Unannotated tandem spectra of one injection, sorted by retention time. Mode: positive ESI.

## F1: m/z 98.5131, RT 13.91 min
HIGH (above 40% of base peak): [87.0053, 96.0107]
MID (10-40%): [77.9999]
LOW (below 10%): [75.9987, 77.9160, 78.9984, 80.0507, 82.0250, 82.9974, 83.9965, 86.0062, 88.0046, 95.0095, 97.0125]

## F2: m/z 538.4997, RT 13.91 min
HIGH (above 40% of base peak): [498.4908, 507.5042]
MID (10-40%): [451.4951, 498.9851]
LOW (below 10%): [84.0546, 168.9475, 176.0342, 186.9912, 201.0726, 237.9688, 244.9797, 254.9662, 259.8606, 286.7998, 293.7948, 299.9506, 319.9370, 321.9264, 332.9114, 350.9645, 354.8412, 359.3329, 395.9823, 433.4827, 434.1878, 443.1688, 447.2959, 448.6519, 454.9611, 457.1171, 466.6859, 495.7310, 496.7133, 507.9909, 508.5039, 517.0007]

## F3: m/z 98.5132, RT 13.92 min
HIGH (above 40% of base peak): [87.0053, 96.0101]
MID (10-40%): [78.0000]
LOW (below 10%): [78.9993, 79.0167, 80.0167, 88.0255, 90.9477, 91.9523, 94.0471, 95.0126, 96.0722, 96.1105, 97.0096]

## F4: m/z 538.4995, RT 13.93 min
HIGH (above 40% of base peak): [498.4939, 507.4961]
MID (10-40%): [95.0067, 149.0142, 207.9265, 229.9182, 261.7786, 283.8705, 284.8481, 326.7752, 382.7709, 383.3237, 388.1521, 427.7183, 429.7940, 432.2527, 433.9243, 443.7794, 451.4857, 475.7927, 480.4849, 481.9833, 498.9948, 499.4918, 505.9972, 507.9926, 516.5096, 518.9965, 524.7772, 527.4963, 528.5070]
LOW (below 10%): [98.1073, 270.1081, 493.0008, 504.0861, 509.8991]

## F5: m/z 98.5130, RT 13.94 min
HIGH (above 40% of base peak): [87.0053, 96.0099]
MID (10-40%): [78.0006]
LOW (below 10%): [82.9980, 86.0067, 86.9601, 87.1124, 88.0068, 88.0244, 90.9473, 91.0708, 94.0127, 95.0120, 96.0878, 97.0117]

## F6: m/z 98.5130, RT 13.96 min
HIGH (above 40% of base peak): [87.0052, 96.0108]
MID (10-40%): [77.9995]
LOW (below 10%): [78.9995, 79.0183, 82.9943, 86.0064, 88.0239, 90.9502, 95.0165, 97.0018]

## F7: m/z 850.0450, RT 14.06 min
HIGH (above 40% of base peak): [808.0024]
MID (10-40%): [809.0099, 850.0532]
LOW (below 10%): [105.0347, 165.9397, 177.9831, 210.9811, 221.0236, 225.9331, 244.9290, 245.9455, 246.9161, 248.9174, 255.9779, 299.9283, 319.9313, 335.3144, 339.9388, 411.9477, 429.9734, 451.9475, 471.9587, 505.1206, 532.1910, 541.7524, 543.9611, 557.5934, 563.9680, 565.1388, 622.7032, 625.3259, 663.0056, 675.9807, 676.0131, 733.7338, 748.5582]

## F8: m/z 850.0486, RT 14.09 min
HIGH (above 40% of base peak): [807.9979]
MID (10-40%): [809.0009, 850.0430]
LOW (below 10%): [122.9917, 144.0238, 190.9468, 209.9360, 211.9568, 216.9557, 225.9339, 227.9323, 235.9700, 236.9549, 245.9380, 246.9194, 247.9889, 248.9162, 249.8936, 299.9276, 317.9444, 319.9330, 338.7082, 344.9101, 397.2666, 409.9406, 429.9558, 526.8047, 563.9678, 600.3358, 655.8264, 655.9804, 675.9800, 693.9930, 741.6854, 790.9934, 846.9845]

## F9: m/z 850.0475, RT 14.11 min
HIGH (above 40% of base peak): [807.9996]
MID (10-40%): [809.0016, 850.0519]
LOW (below 10%): [151.9933, 185.9467, 189.0045, 234.9718, 235.9789, 245.9327, 266.9259, 298.9200, 317.9344, 318.0460, 319.9296, 339.9384, 359.9459, 370.9774, 372.8143, 411.9433, 431.9418, 476.7913, 543.9540, 591.8488, 602.9271, 635.7791, 658.6144, 675.9940, 676.9859, 689.7948, 712.3514, 738.9041, 754.6582, 790.9809, 803.1066, 808.9221, 822.3876]

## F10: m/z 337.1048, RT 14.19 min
HIGH (above 40% of base peak): [337.1069]
MID (10-40%): [101.0598, 129.9720, 131.9044, 162.8727, 173.0122, 175.0136, 184.9921, 187.0649, 194.0863, 196.1310, 200.8603, 211.8220, 219.0563, 230.8918, 250.8842, 251.0694, 252.9200, 253.8427, 253.8864, 258.9609, 260.8528, 272.8545, 293.1611, 312.8943, 314.8659, 325.3649, 333.8897]
LOW (below 10%): [152.0044, 168.9764, 214.9141, 229.9483, 263.9066, 272.9484, 289.0503, 316.8641]

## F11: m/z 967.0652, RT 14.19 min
HIGH (above 40% of base peak): [922.0057]
MID (10-40%): [229.9191, 321.9318, 705.3271, 725.2684, 758.0056, 805.2940, 923.0044]
LOW (below 10%): [184.8805, 319.9286, 371.7590, 403.0715, 433.9321, 453.9356, 549.7022, 563.9630, 566.9570, 578.8140, 623.0585, 634.6820, 654.6846, 657.9871, 665.6189, 675.9568, 717.5403, 741.0204, 758.6710, 760.1439, 771.3564, 778.7179, 787.5914, 798.6824, 811.2117, 818.9764, 872.0624, 924.0035]

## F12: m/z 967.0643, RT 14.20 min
HIGH (above 40% of base peak): [922.0135]
MID (10-40%): [565.9517, 906.3921, 923.0083]
LOW (below 10%): [173.9927, 212.0139, 219.0157, 256.9655, 304.8895, 307.8915, 350.9719, 358.8832, 395.1459, 452.9473, 453.9912, 492.1599, 503.1710, 514.5807, 523.9727, 590.7073, 644.0000, 677.9728, 707.0502, 707.6722, 713.1246, 758.5056, 765.8862, 776.7706, 789.9988, 821.5693, 835.1185, 872.0112, 874.4185, 888.2824, 923.0650, 940.5856]

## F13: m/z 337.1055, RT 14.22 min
HIGH (above 40% of base peak): [337.1012]
MID (10-40%): [98.9752, 115.9728, 153.0940, 156.8918, 177.0096, 249.2252, 257.8822, 269.8466, 291.9046, 300.8416, 300.8944, 302.8605, 325.3646]
LOW (below 10%): [141.8939, 179.0133, 185.0241, 188.8413, 189.8717, 217.8846, 218.8633, 234.8440, 234.9527, 252.9681, 253.8831, 267.8718, 283.8761, 296.2061, 308.8937, 314.9383, 332.9258, 334.0858, 335.1834]

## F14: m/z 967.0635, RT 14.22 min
HIGH (above 40% of base peak): [922.0169]
MID (10-40%): [250.9142, 315.8067, 321.9305, 508.7885, 647.7979, 677.9733, 773.6093, 861.8122, 863.3464, 865.6318, 923.0159]
LOW (below 10%): [157.9959, 209.0690, 229.9186, 452.9429, 541.9658, 563.9812, 566.9432, 646.0032, 646.6982, 682.6036, 718.7029, 769.9835, 789.9850, 821.6039, 823.7468, 838.5236, 884.5981, 891.4213, 921.5987, 924.0190]

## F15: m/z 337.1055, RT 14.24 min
HIGH (above 40% of base peak): [337.1030]
MID (10-40%): [111.9657, 150.9697, 190.8746, 214.9469, 220.9082, 234.8401, 239.8734, 265.1288, 272.8674, 285.9245, 293.9913]
LOW (below 10%): [131.0030, 149.9386, 177.9936, 195.0163, 196.0096, 196.8611, 204.8301, 232.0551, 237.0024, 248.8081, 261.1420, 274.8601, 291.8607, 315.8885, 315.9645, 326.7741]

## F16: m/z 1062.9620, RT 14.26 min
HIGH (above 40% of base peak): [1039.9431]
MID (10-40%): [127.0791, 133.0042, 139.0428, 166.0334, 227.9274, 238.9451, 247.9337, 304.9514, 323.9543, 328.9085, 358.8578, 362.9504, 370.9746, 377.9243, 411.9407, 526.8839, 541.9612, 565.9706, 595.6097, 679.9722, 716.8408, 896.0661, 898.9877, 922.0142, 927.9191, 936.6383, 943.9827, 995.5220, 996.9802, 1005.5140, 1021.9158, 1036.9175, 1037.9706, 1038.9473, 1041.9563]

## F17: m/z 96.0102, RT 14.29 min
HIGH (above 40% of base peak): [87.0047, 96.0101]
MID (10-40%): [77.9986, 81.0339, 81.9993, 89.0029]
LOW (below 10%): [85.0085, 88.9535, 93.0195]

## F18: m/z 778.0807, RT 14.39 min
HIGH (above 40% of base peak): [693.9914]
MID (10-40%): [152.0085, 226.9211, 243.9431, 246.9195, 287.9389, 308.7656, 315.9439, 317.9464, 320.8312, 384.6813, 384.8306, 457.8749, 460.0178, 553.1058, 561.9674, 574.9022, 579.0848, 585.7260, 595.8264, 617.4467, 629.5719, 646.7509, 661.5944, 689.6490, 698.9484, 737.0427, 737.3669, 756.9714]
LOW (below 10%): [208.9254, 645.1260, 689.7034, 693.9449, 694.9885, 736.0372]

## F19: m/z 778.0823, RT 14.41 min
HIGH (above 40% of base peak): [693.9937]
MID (10-40%): [225.9389, 243.9499, 244.9281, 246.9210, 270.8225, 323.2224, 331.0593, 428.7003, 460.6587, 461.0070, 519.0209, 561.9639, 572.7535, 600.8246, 662.7810, 690.0471, 694.9863, 695.9289, 720.7737, 736.0307, 736.9966, 737.0338]
LOW (below 10%): [382.8758, 395.7321, 399.8927, 521.7233, 743.8783, 778.0749]

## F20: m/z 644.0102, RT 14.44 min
HIGH (above 40% of base peak): [644.0088]
MID (10-40%): [235.8563]
LOW (below 10%): [148.9678, 151.9961, 170.9411, 174.8830, 249.0389, 256.0299, 259.0477, 272.8257, 298.8751, 366.1461, 389.8056, 409.8295, 415.2911, 474.9220, 514.7736, 516.7433, 526.5193, 529.8817, 532.7022, 537.7233, 553.7475, 562.1811, 566.8472, 574.9694, 580.6995, 582.8277, 616.0565]

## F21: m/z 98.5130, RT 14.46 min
HIGH (above 40% of base peak): [87.0057, 96.0092]
MID (10-40%): [77.9997, 88.0246]
LOW (below 10%): [78.9983, 86.0098, 88.0037, 90.9490, 97.0124]

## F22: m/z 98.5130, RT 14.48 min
HIGH (above 40% of base peak): [78.0004, 87.0060, 96.0112]
MID (10-40%): [82.9965, 97.0014]
LOW (below 10%): [79.0170]

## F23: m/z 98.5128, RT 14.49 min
HIGH (above 40% of base peak): [87.0050, 96.0096]
MID (10-40%): [77.9983, 95.0060]
LOW (below 10%): [82.9992, 86.0069, 87.1041, 88.0047, 88.0240, 97.0108]

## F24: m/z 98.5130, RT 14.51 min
HIGH (above 40% of base peak): [87.0046]
MID (10-40%): [96.0129]
LOW (below 10%): [80.9743, 81.0677, 88.0181, 89.0035, 96.0321]

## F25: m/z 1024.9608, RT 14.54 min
HIGH (above 40% of base peak): [1001.9451]
MID (10-40%): [100.1239, 104.9732, 185.9506, 354.8164, 412.7574, 473.3211, 533.8763, 633.0422, 677.9772, 685.5234, 749.4368, 766.1406, 888.5004, 906.2673, 921.9567, 986.9252, 1003.9514, 1004.9417, 1024.9464]
LOW (below 10%): [124.0254, 220.1707, 225.8328, 494.6751, 573.8514, 604.2106, 709.9283, 796.7987, 832.3669, 922.9542, 966.9120, 984.9299, 1000.8363, 1001.8335, 1005.9747, 1013.9070]

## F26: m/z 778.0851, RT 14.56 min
HIGH (above 40% of base peak): [693.9961]
MID (10-40%): [151.0078, 165.9407, 173.0108, 193.1086, 212.9124, 282.9215, 297.9327, 339.7651, 449.9562, 495.6649, 561.9670, 564.7943, 584.8796, 612.7580, 642.7432, 671.2217, 694.9709, 736.0355, 737.0495, 755.0207, 756.9449]
LOW (below 10%): [249.0119, 372.2785, 486.7224, 581.2780, 644.0206, 647.6299, 684.6437, 719.5800, 740.9769, 778.0958]

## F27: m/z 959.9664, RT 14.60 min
HIGH (above 40% of base peak): [957.9918]
MID (10-40%): [229.9183, 247.9384, 326.9185, 424.8004, 449.9568, 477.3040, 530.7083, 535.7740, 677.9752, 714.9617, 775.1981, 778.2455, 825.9635, 852.8579, 921.9973]
LOW (below 10%): [218.9506, 250.9038, 321.9287, 393.1800, 533.7245, 544.9699, 566.7290, 571.7693, 589.5925, 683.6453, 799.5472, 806.9612, 954.9857, 958.3787, 959.9627]

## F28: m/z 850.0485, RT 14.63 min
HIGH (above 40% of base peak): [807.9995]
MID (10-40%): [319.9326, 808.9979, 850.0448]
LOW (below 10%): [112.0536, 115.0355, 153.0031, 165.9433, 166.9251, 175.9901, 193.9999, 209.9669, 212.9116, 215.9705, 232.9213, 238.9559, 245.9364, 246.9197, 247.0013, 248.9153, 304.9174, 347.9844, 359.9456, 411.9496, 439.9903, 477.8197, 523.9575, 655.9645, 676.0001, 687.1234, 693.9907, 695.9877, 762.9045, 765.9230, 766.0002, 810.0064]

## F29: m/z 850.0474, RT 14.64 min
HIGH (above 40% of base peak): [807.9974]
MID (10-40%): [809.0078, 850.0573]
LOW (below 10%): [88.0203, 154.9994, 155.9833, 160.0201, 167.9397, 183.9536, 189.9478, 212.9139, 215.9647, 226.0095, 227.9263, 228.9104, 234.9653, 236.9626, 245.9344, 299.9236, 319.9375, 320.9323, 339.9475, 359.9821, 375.6985, 402.8624, 518.4095, 543.9534, 563.5505, 584.3969, 628.3228, 675.9865, 694.0009, 751.3839, 808.9590, 809.1270, 810.8889]

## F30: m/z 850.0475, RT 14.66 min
HIGH (above 40% of base peak): [808.0007]
MID (10-40%): [227.9306, 808.9973, 850.0475]
LOW (below 10%): [111.9748, 115.0361, 162.9683, 225.9291, 228.9132, 245.9361, 247.9329, 271.9309, 297.9341, 299.9235, 313.9529, 318.9394, 319.9292, 359.9482, 467.9573, 471.9491, 522.7728, 531.7794, 566.9899, 574.9869, 581.9803, 583.9749, 608.7829, 622.0527, 675.9783, 676.0051, 707.6072, 707.7922, 708.0135, 711.6649, 722.3595, 810.0051]

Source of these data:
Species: Mus musculus
MS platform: maXis 4G
Preparation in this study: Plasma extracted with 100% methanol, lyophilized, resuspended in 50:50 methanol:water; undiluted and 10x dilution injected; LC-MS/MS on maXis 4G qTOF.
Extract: methanol
Material: peripheral blood plasma
Dose: undiluted
Setting: germ-free
Study: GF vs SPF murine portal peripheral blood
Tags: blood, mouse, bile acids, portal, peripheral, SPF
